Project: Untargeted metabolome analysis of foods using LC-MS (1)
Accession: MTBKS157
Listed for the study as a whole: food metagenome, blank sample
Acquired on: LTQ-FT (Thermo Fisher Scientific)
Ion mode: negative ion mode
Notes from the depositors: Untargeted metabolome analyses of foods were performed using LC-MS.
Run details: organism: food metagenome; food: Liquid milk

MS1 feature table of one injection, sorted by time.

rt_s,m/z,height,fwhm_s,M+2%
564,289.947,4.2e3,32,-
564,816.852,4.2e3,12,-
564,624.879,3.5e3,12,-
566,729.871,1.7e4,21,-
566,700.876,1.2e4,25,85
566,974.800,1.1e4,25,-
566,916.814,8.1e3,16,-
566,559.905,7.9e3,22,-
566,833.829,6.8e3,23,-
566,972.802,6.6e3,21,-
566,788.856,6.3e3,15,-
566,244.963,6.2e3,27,-
566,673.882,5.7e3,14,-
566,674.878,5.6e3,15,-
566,542.892,5.6e3,15,-
566,274.959,5.5e3,14,-
566,944.806,5.4e3,18,-
566,786.859,4.5e3,15,-
566,448.259,4.4e3,25,-
566,870.309,4.3e3,21,-
566,852.336,4.3e3,12,-
568,717.854,2.0e4,25,-
568,789.146,1.6e4,21,-
568,730.867,1.6e4,25,-
568,390.931,1.5e4,30,-
568,973.802,1.0e4,23,-
568,424.937,1.0e4,18,-
568,925.801,9.6e3,17,-
568,830.830,8.9e3,25,-
568,540.894,8.2e3,25,-
568,1089.778,8.1e3,12,-
568,560.901,6.8e3,19,-
568,402.909,6.7e3,17,-
568,572.848,6.7e3,23,-
568,559.884,5.0e3,27,-
568,564.272,4.3e3,10,-
568,917.309,3.2e3,10,-
570,690.490,2.0e4,6,-
570,613.774,2.0e4,13,-
570,718.850,1.9e4,25,-
